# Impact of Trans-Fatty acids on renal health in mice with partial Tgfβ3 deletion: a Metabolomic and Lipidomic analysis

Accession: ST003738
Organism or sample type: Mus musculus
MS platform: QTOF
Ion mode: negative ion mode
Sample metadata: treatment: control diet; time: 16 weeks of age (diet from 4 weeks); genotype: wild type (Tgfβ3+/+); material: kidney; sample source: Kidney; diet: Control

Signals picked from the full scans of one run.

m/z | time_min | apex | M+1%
899.579 | 15.91 | 5.1e3 | -
700.529 | 15.96 | 4.1e4 | 41
886.607 | 15.96 | 1.2e4 | -
136.984 | 16.01 | 6.5e3 | -
702.539 | 16.01 | 5.8e3 | -
853.643 | 16.03 | 5.0e3 | -
134.988 | 16.03 | 4.7e3 | -
162.983 | 16.06 | 9.6e3 | -
976.131 | 16.08 | 4.8e3 | 83
839.599 | 16.09 | 1.8e4 | -
206.973 | 16.09 | 1.2e4 | -
816.656 | 16.09 | 9.8e3 | 50
862.661 | 16.09 | 9.2e3 | 48
180.974 | 16.09 | 6.6e3 | -
813.549 | 16.11 | 6.5e3 | -
913.579 | 16.11 | 5.8e3 | 53
727.475 | 16.18 | 5.0e3 | 43
1005.052 | 16.19 | 8.7e3 | 118
753.474 | 16.21 | 9.0e3 | 45
803.628 | 16.23 | 3.7e4 | 50
772.398 | 16.23 | 5.5e3 | 50
782.426 | 16.23 | 4.7e3 | 43
99.926 | 16.28 | 8.3e3 | -
889.579 | 16.29 | 5.8e3 | -
878.603 | 16.31 | 1.0e5 | 46
790.597 | 16.31 | 4.9e4 | 44
806.591 | 16.36 | 3.8e4 | 46
774.546 | 16.41 | 2.2e5 | 48
792.557 | 16.41 | 3.1e4 | 48
842.531 | 16.41 | 1.5e4 | 61
920.472 | 16.41 | 6.4e3 | 49
919.467 | 16.41 | 4.6e3 | -
910.518 | 16.43 | 5.0e3 | -
780.556 | 16.46 | 7.3e3 | 59
858.600 | 16.46 | 5.4e3 | -
856.606 | 16.51 | 3.1e4 | 46
846.667 | 16.51 | 4.6e3 | 56
726.544 | 16.54 | 1.5e4 | 47
886.522 | 16.56 | 4.7e3 | -
818.531 | 16.58 | 1.5e4 | 48
896.473 | 16.58 | 6.8e3 | 38
750.546 | 16.59 | 2.2e5 | 42
895.467 | 16.59 | 4.5e3 | -
788.546 | 16.61 | 4.7e4 | 44
744.555 | 16.63 | 2.5e4 | 45
779.489 | 16.74 | 8.2e3 | -
840.609 | 16.74 | 6.2e3 | -
798.414 | 16.78 | 6.2e3 | 49
753.558 | 16.78 | 5.8e3 | 24
862.605 | 16.79 | 1.6e4 | 49
688.588 | 16.81 | 5.5e3 | 51
794.570 | 16.88 | 1.9e4 | 47
865.615 | 16.89 | 9.8e3 | 33
829.645 | 16.93 | 6.0e4 | 54
638.573 | 16.93 | 1.1e4 | 43
832.608 | 16.96 | 9.2e4 | 45
864.612 | 16.96 | 2.0e4 | -
900.594 | 16.99 | 6.8e3 | 53
897.631 | 16.99 | 4.9e3 | -
849.669 | 17.06 | 8.0e3 | -
888.623 | 17.06 | 7.6e3 | 56
904.617 | 17.06 | 5.8e3 | 53
855.661 | 17.19 | 6.4e4 | 53
892.619 | 17.19 | 3.1e4 | 49
923.646 | 17.21 | 5.4e3 | -
1016.724 | 17.23 | 1.4e4 | 65
755.489 | 17.24 | 9.4e3 | 42
828.656 | 17.24 | 6.9e3 | -
764.384 | 17.24 | 4.9e3 | -
774.413 | 17.29 | 7.6e3 | 42
776.559 | 17.33 | 1.5e4 | 47
875.685 | 17.44 | 6.9e3 | 57
854.671 | 17.46 | 4.5e3 | -
888.624 | 17.49 | 4.5e4 | 50
664.589 | 17.56 | 5.2e4 | 44
763.505 | 17.56 | 1.3e4 | 49
753.476 | 17.56 | 5.8e3 | 54
728.559 | 17.59 | 9.4e3 | 48
844.674 | 17.63 | 6.4e3 | 55
858.624 | 17.64 | 9.6e3 | -
890.690 | 17.64 | 5.5e3 | 52
684.614 | 17.66 | 5.4e3 | 46
859.626 | 17.69 | 5.2e3 | 32
882.621 | 17.71 | 5.8e3 | 51
778.572 | 17.74 | 1.1e4 | 53
843.659 | 17.76 | 9.7e3 | -
781.503 | 17.78 | 8.6e3 | 54
800.428 | 17.78 | 5.5e3 | 50
690.605 | 17.81 | 6.4e4 | 42
789.523 | 17.81 | 1.6e4 | 51
707.594 | 17.83 | 5.4e3 | 53
810.455 | 17.83 | 4.9e3 | 51
805.505 | 17.84 | 1.1e4 | 54
779.499 | 17.84 | 1.0e4 | 51
680.575 | 17.84 | 4.6e3 | -
834.458 | 17.86 | 8.2e3 | 50
814.400 | 17.86 | 4.7e3 | 50
824.429 | 17.88 | 8.6e3 | 54
854.672 | 17.88 | 8.0e3 | -
967.632 | 17.89 | 4.6e3 | 53
899.646 | 17.91 | 1.4e4 | -
710.629 | 17.93 | 4.6e3 | 47
831.661 | 17.94 | 1.7e5 | 49
900.649 | 17.96 | 7.2e3 | 34
874.697 | 18.04 | 5.3e3 | -
906.635 | 18.06 | 4.5e4 | 50
1018.740 | 18.06 | 4.8e3 | -
678.604 | 18.31 | 9.1e3 | 45
666.605 | 18.44 | 6.0e4 | 45
765.521 | 18.46 | 1.5e4 | 55
755.492 | 18.46 | 7.4e3 | 50
890.639 | 18.49 | 1.9e4 | 52
834.675 | 18.49 | 5.2e3 | 26
925.662 | 18.58 | 1.4e4 | 57
857.677 | 18.59 | 1.8e5 | 47
309.963 | 18.59 | 9.1e3 | -
856.687 | 18.68 | 1.4e4 | -
692.621 | 18.69 | 6.9e4 | 45
791.537 | 18.69 | 1.8e4 | 50
709.610 | 18.69 | 5.3e3 | 43
781.507 | 18.71 | 8.2e3 | -
783.513 | 18.71 | 5.0e3 | -
877.700 | 18.84 | 5.4e3 | 50
845.675 | 18.91 | 2.2e4 | 51
458.002 | 18.94 | 7.3e3 | -
692.621 | 19.03 | 1.6e5 | 43
791.537 | 19.03 | 3.5e4 | 48
781.508 | 19.03 | 1.6e4 | 48
709.610 | 19.03 | 1.0e4 | 46
682.592 | 19.03 | 8.7e3 | 56
646.614 | 19.03 | 4.7e3 | 54
760.606 | 19.03 | 4.6e3 | 56
774.556 | 19.04 | 4.9e3 | 47
712.646 | 19.11 | 7.8e3 | 47
680.620 | 19.16 | 1.2e4 | 47
338.984 | 19.24 | 5.8e3 | -
532.020 | 19.26 | 4.7e3 | -
383.982 | 19.29 | 2.6e4 | 26
928.681 | 19.54 | 7.5e3 | 35
264.965 | 19.54 | 4.8e3 | -
859.692 | 19.56 | 1.5e5 | 49
927.678 | 19.61 | 1.4e4 | -
294.994 | 19.61 | 4.8e3 | -
793.552 | 19.81 | 2.9e4 | 48
711.625 | 19.81 | 7.9e3 | 49
684.606 | 19.81 | 7.0e3 | 51
694.637 | 19.83 | 1.4e5 | 43
783.523 | 19.83 | 1.3e4 | 48
918.669 | 19.93 | 5.1e3 | -
373.954 | 20.43 | 8.0e3 | -
235.942 | 21.82 | 6.7e3 | -
100.934 | 21.84 | 2.4e4 | -
173.871 | 22.36 | 4.9e3 | -
118.993 | 22.72 | 4.5e3 | -
330.980 | 22.74 | 7.5e4 | -
480.970 | 22.74 | 5.4e4 | -
230.986 | 22.74 | 4.6e4 | -
342.980 | 22.74 | 7.6e3 | 13
430.974 | 22.76 | 6.1e4 | 9
280.983 | 22.76 | 5.9e4 | 7
530.967 | 22.76 | 4.6e4 | -
594.963 | 22.76 | 1.7e4 | 14
544.966 | 22.76 | 1.3e4 | 12
292.983 | 22.76 | 8.2e3 | -
494.969 | 22.76 | 7.7e3 | -
380.977 | 22.77 | 7.4e4 | -
644.959 | 22.77 | 2.4e4 | 15
392.976 | 22.77 | 6.3e3 | -
442.973 | 22.77 | 5.3e3 | -
630.960 | 22.79 | 2.7e4 | -
580.964 | 22.81 | 3.7e4 | 12
481.973 | 22.81 | 5.8e3 | -
531.970 | 22.81 | 5.4e3 | -
694.956 | 22.82 | 2.6e4 | -
381.982 | 22.86 | 6.5e3 | -
331.983 | 22.86 | 5.5e3 | -
156.997 | 22.89 | 5.0e3 | -
680.957 | 22.91 | 1.7e4 | -
744.952 | 22.97 | 2.3e4 | -
794.949 | 23.91 | 1.8e4 | -
91.912 | 26.72 | 1.1e4 | -
125.873 | 26.77 | 1.7e4 | -
127.870 | 26.89 | 1.2e4 | -
93.909 | 26.92 | 4.7e3 | -
338.874 | 28.24 | 7.4e3 | -
217.861 | 28.61 | 6.4e3 | -
307.856 | 28.76 | 9.8e3 | -
136.910 | 28.77 | 5.4e3 | -
92.920 | 29.04 | 6.2e3 | -
249.978 | 29.16 | 6.3e3 | -
384.983 | 29.76 | 4.7e3 | -
420.842 | 29.84 | 5.5e3 | -
135.902 | 29.84 | 4.6e3 | -
352.855 | 30.22 | 9.2e3 | -
218.869 | 30.52 | 4.7e3 | -
383.982 | 30.96 | 1.7e4 | -
373.953 | 31.11 | 7.3e3 | -
458.001 | 31.16 | 4.6e3 | -
126.881 | 31.24 | 5.8e3 | -
136.984 | 31.41 | 6.7e3 | -
180.974 | 31.51 | 8.6e3 | -
235.927 | 32.09 | 1.5e4 | 11
248.961 | 32.21 | 6.2e3 | -
316.948 | 32.24 | 4.7e3 | -
394.891 | 32.26 | 6.4e3 | -
119.036 | 32.29 | 5.1e3 | -
966.001 | 32.34 | 9.0e4 | 18
396.891 | 32.36 | 4.9e3 | -
192.929 | 32.51 | 6.7e3 | -
102.934 | 32.52 | 2.4e4 | -
104.929 | 32.52 | 1.0e4 | -
340.857 | 32.54 | 5.1e3 | -
338.863 | 32.61 | 5.5e3 | 24
326.903 | 32.62 | 6.0e3 | -
258.916 | 32.62 | 4.6e3 | -
336.859 | 32.66 | 5.8e3 | 24
213.056 | 32.67 | 2.0e4 | -
93.035 | 32.67 | 9.1e3 | -
121.030 | 32.69 | 2.1e4 | -
92.027 | 32.69 | 6.6e3 | -
317.082 | 32.69 | 4.7e3 | -
151.040 | 32.69 | 4.5e3 | -
289.087 | 32.71 | 1.8e4 | -
197.061 | 32.71 | 7.2e3 | -
215.052 | 32.71 | 6.3e3 | -
320.886 | 32.72 | 1.8e4 | -
288.936 | 32.72 | 7.8e3 | 28
174.956 | 32.74 | 6.9e4 | 4
130.966 | 32.74 | 3.8e4 | -
304.913 | 32.74 | 1.8e4 | 10
242.943 | 32.74 | 6.6e3 | -
409.108 | 32.74 | 6.1e3 | 31
136.984 | 32.74 | 5.7e3 | -
347.093 | 32.76 | 8.3e3 | 28
99.926 | 32.76 | 4.6e3 | -
307.856 | 32.79 | 5.2e3 | -
127.870 | 32.81 | 8.3e3 | -
352.854 | 32.81 | 5.1e3 | -
126.881 | 32.81 | 5.0e3 | -
338.872 | 32.81 | 4.9e3 | 20
125.873 | 32.82 | 1.1e4 | -
96.960 | 32.82 | 5.4e3 | -
383.982 | 32.82 | 4.7e3 | 41
112.986 | 32.84 | 1.8e4 | -
242.986 | 32.84 | 6.9e3 | -
780.950 | 32.89 | 7.4e3 | -
544.966 | 32.91 | 8.7e3 | 12
844.946 | 32.92 | 1.4e4 | -
494.969 | 32.92 | 5.3e3 | -
396.893 | 32.96 | 4.6e3 | -
192.929 | 33.04 | 7.5e3 | -
342.855 | 33.09 | 4.6e3 | -
328.903 | 33.11 | 4.9e3 | -
104.929 | 33.12 | 1.2e4 | -
161.894 | 33.19 | 5.7e3 | -
102.934 | 33.21 | 3.1e4 | 3
160.893 | 33.26 | 8.6e3 | -
340.858 | 33.26 | 7.3e3 | -
162.893 | 33.27 | 1.3e4 | -
159.894 | 33.27 | 7.9e3 | -
164.895 | 33.29 | 5.2e3 | -
158.893 | 33.31 | 5.3e3 | -
1033.990 | 33.36 | 3.3e5 | 18
894.942 | 33.37 | 1.2e4 | 20
156.895 | 33.41 | 8.1e3 | -
203.941 | 33.41 | 4.5e3 | -
204.940 | 33.42 | 8.9e3 | -
143.898 | 33.42 | 7.1e3 | -
202.939 | 33.42 | 6.7e3 | -
189.932 | 33.42 | 6.2e3 | -
142.944 | 33.42 | 5.8e3 | -
830.947 | 33.42 | 5.2e3 | -
146.898 | 33.44 | 8.9e3 | -
338.862 | 33.44 | 7.1e3 | 25
144.897 | 33.44 | 7.0e3 | -
140.900 | 33.44 | 6.3e3 | -
201.941 | 33.44 | 6.1e3 | -
145.896 | 33.44 | 5.5e3 | -
198.941 | 33.44 | 5.3e3 | -
142.896 | 33.44 | 4.8e3 | -
159.982 | 33.44 | 4.7e3 | -
190.929 | 33.46 | 4.5e4 | 7
336.860 | 33.46 | 1.2e4 | -
335.862 | 33.46 | 5.5e3 | -
176.909 | 33.46 | 4.5e3 | -
58.959 | 33.47 | 1.8e4 | -
158.979 | 33.47 | 1.7e4 | -
207.968 | 33.47 | 4.9e3 | -
320.887 | 33.49 | 3.6e4 | 11
304.913 | 33.49 | 2.8e4 | 11
221.947 | 33.49 | 2.2e4 | -
319.889 | 33.49 | 7.0e3 | -
466.822 | 33.49 | 5.6e3 | 34
324.882 | 33.49 | 4.8e3 | -
174.956 | 33.51 | 8.3e4 | 4
102.949 | 33.51 | 6.7e4 | 4
146.938 | 33.51 | 6.5e4 | 5
130.966 | 33.51 | 4.4e4 | 4
145.931 | 33.51 | 2.2e4 | -
114.989 | 33.51 | 1.3e4 | 15
944.939 | 33.51 | 1.1e4 | 21
288.936 | 33.51 | 1.0e4 | 27
132.959 | 33.51 | 8.4e3 | -
160.990 | 33.51 | 5.5e3 | -
100.953 | 33.51 | 5.1e3 | -
117.000 | 33.51 | 4.8e3 | -
101.941 | 33.52 | 2.7e4 | -
136.910 | 33.52 | 1.2e4 | -
134.865 | 33.52 | 1.2e4 | -
132.868 | 33.52 | 9.4e3 | -
88.970 | 33.52 | 8.7e3 | -
437.814 | 33.52 | 7.1e3 | 17
191.947 | 33.52 | 5.4e3 | -
204.981 | 33.52 | 5.4e3 | -
307.856 | 33.54 | 1.7e4 | 15
217.861 | 33.54 | 1.4e4 | -
92.920 | 33.54 | 1.3e4 | -
338.874 | 33.54 | 1.1e4 | 19
173.871 | 33.54 | 9.7e3 | -
129.881 | 33.54 | 8.1e3 | -
218.869 | 33.54 | 7.5e3 | -
180.900 | 33.54 | 7.5e3 | -
93.910 | 33.54 | 6.5e3 | -
262.859 | 33.54 | 6.0e3 | -
90.905 | 33.54 | 5.8e3 | -
94.917 | 33.54 | 5.2e3 | -
280.984 | 33.56 | 8.4e4 | 6
230.986 | 33.56 | 8.1e4 | 5
330.980 | 33.56 | 7.6e4 | 7
430.974 | 33.56 | 4.7e4 | 9
180.989 | 33.56 | 3.6e4 | 5
91.912 | 33.56 | 2.0e4 | -
982.990 | 33.56 | 1.3e4 | -
98.955 | 33.56 | 9.3e3 | -
135.903 | 33.56 | 6.3e3 | -
228.991 | 33.56 | 5.6e3 | -
278.987 | 33.56 | 5.5e3 | -
380.977 | 33.57 | 5.9e4 | 9
480.970 | 33.57 | 4.2e4 | -
530.967 | 33.57 | 3.4e4 | -
130.992 | 33.57 | 3.2e4 | -
580.964 | 33.57 | 2.6e4 | 14
630.961 | 33.57 | 2.2e4 | 15
644.959 | 33.57 | 1.7e4 | 14
265.148 | 33.57 | 1.3e4 | -
594.963 | 33.57 | 1.2e4 | -
156.997 | 33.57 | 9.1e3 | -
238.858 | 33.57 | 4.9e3 | -
125.873 | 33.59 | 1.2e5 | -
127.870 | 33.59 | 8.4e4 | -
160.842 | 33.59 | 5.2e4 | -
162.839 | 33.59 | 4.6e4 | 6
325.185 | 33.59 | 3.3e4 | 19
744.953 | 33.59 | 2.2e4 | 15
694.956 | 33.59 | 2.1e4 | 16
126.881 | 33.59 | 1.8e4 | -
680.957 | 33.59 | 1.7e4 | 15
141.868 | 33.59 | 1.4e4 | -
197.808 | 33.59 | 1.4e4 | -
311.169 | 33.59 | 1.4e4 | 21
129.867 | 33.59 | 1.3e4 | -
128.878 | 33.59 | 1.2e4 | -
289.906 | 33.59 | 1.1e4 | 19
215.887 | 33.59 | 8.9e3 | -
363.925 | 33.59 | 8.7e3 | -
143.865 | 33.59 | 8.2e3 | -
200.863 | 33.59 | 7.8e3 | -
122.894 | 33.59 | 7.8e3 | -
293.180 | 33.59 | 7.0e3 | -
123.878 | 33.59 | 6.7e3 | -
309.175 | 33.59 | 6.3e3 | 17
170.871 | 33.59 | 6.2e3 | -
110.981 | 33.59 | 6.0e3 | -
144.871 | 33.59 | 5.5e3 | -
202.861 | 33.59 | 5.0e3 | -
216.894 | 33.59 | 4.9e3 | -
365.922 | 33.59 | 4.5e3 | -
373.954 | 33.61 | 1.7e4 | 22
181.926 | 33.61 | 1.2e4 | -
730.954 | 33.61 | 1.2e4 | -
254.937 | 33.61 | 8.3e3 | -
339.200 | 33.61 | 7.9e3 | 27
299.935 | 33.61 | 7.6e3 | 22
180.917 | 33.61 | 7.3e3 | -
225.916 | 33.61 | 6.4e3 | -
99.926 | 33.61 | 6.1e3 | -
328.957 | 33.61 | 6.1e3 | 31
174.878 | 33.69 | 5.5e3 | -
92.994 | 33.77 | 1.8e4 | -
352.856 | 33.79 | 1.4e4 | -
110.985 | 33.81 | 1.3e4 | -
136.984 | 33.82 | 4.4e4 | -
108.989 | 33.86 | 5.2e3 | -
191.955 | 33.87 | 6.1e3 | -
235.944 | 33.91 | 1.3e4 | -
154.975 | 33.96 | 1.1e4 | -
147.965 | 33.97 | 7.7e3 | -
480.970 | 34.32 | 5.1e3 | 15
530.967 | 34.42 | 4.7e3 | -
213.056 | 39.89 | 5.7e3 | 16
